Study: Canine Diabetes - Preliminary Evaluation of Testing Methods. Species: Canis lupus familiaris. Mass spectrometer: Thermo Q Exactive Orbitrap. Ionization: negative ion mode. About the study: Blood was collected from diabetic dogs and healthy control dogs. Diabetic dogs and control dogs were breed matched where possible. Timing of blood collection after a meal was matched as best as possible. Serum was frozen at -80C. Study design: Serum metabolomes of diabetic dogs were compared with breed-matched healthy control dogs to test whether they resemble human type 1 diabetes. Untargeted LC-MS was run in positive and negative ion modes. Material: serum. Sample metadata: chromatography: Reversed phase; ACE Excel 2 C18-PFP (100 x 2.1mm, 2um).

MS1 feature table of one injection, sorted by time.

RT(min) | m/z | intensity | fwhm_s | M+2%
16.97 | 790.5178 | 3.2e4 | 15 | -
16.99 | 875.4931 | 9.5e4 | 19 | -
16.99 | 792.5307 | 7.9e4 | 17 | 47
16.99 | 118.9922 | 5.6e4 | 150 | -
16.99 | 144.9917 | 4.5e4 | 28 | -
16.99 | 141.0670 | 3.3e4 | 25 | -
17.03 | 197.0581 | 4.3e5 | 2 | -
17.03 | 109.0280 | 4.3e5 | 2 | -
17.03 | 160.0629 | 4.1e5 | 3 | -
17.03 | 159.0554 | 3.6e5 | 3 | -
17.03 | 188.0577 | 3.3e5 | 2 | -
17.03 | 183.0427 | 2.5e5 | 3 | -
17.03 | 97.0404 | 2.5e5 | 3 | -
17.03 | 163.0625 | 2.4e5 | 2 | -
17.03 | 186.0784 | 2.3e5 | 2 | -
17.03 | 138.0308 | 2.2e5 | 3 | -
17.03 | 199.0736 | 2.2e5 | 2 | -
17.03 | 98.0357 | 2.1e5 | 2 | -
17.03 | 146.0235 | 2.1e5 | 3 | -
17.03 | 211.0738 | 2.1e5 | 2 | -
17.03 | 174.0786 | 2.0e5 | 2 | -
17.03 | 185.0584 | 2.0e5 | 2 | -
17.03 | 186.0421 | 1.7e5 | 3 | -
17.03 | 135.0676 | 1.7e5 | 3 | -
17.03 | 176.0578 | 1.6e5 | 4 | -
17.03 | 146.0599 | 1.6e5 | 3 | -
17.03 | 175.0624 | 1.6e5 | 3 | -
17.03 | 200.0579 | 1.6e5 | 2 | -
17.03 | 148.0394 | 1.6e5 | 3 | -
17.03 | 82.0405 | 1.5e5 | 5 | -
17.03 | 136.0152 | 1.5e5 | 3 | -
17.03 | 148.0629 | 1.5e5 | 2 | -
17.03 | 137.0469 | 1.4e5 | 2 | -
17.03 | 173.0708 | 1.3e5 | 2 | -
17.03 | 162.0425 | 1.2e5 | 2 | -
17.03 | 185.0713 | 1.1e5 | 3 | -
17.03 | 164.0341 | 1.1e5 | 2 | -
17.03 | 98.0119 | 1.1e5 | 6 | -
17.03 | 184.0512 | 1.1e5 | 3 | -
17.03 | 150.0550 | 1.0e5 | 2 | -
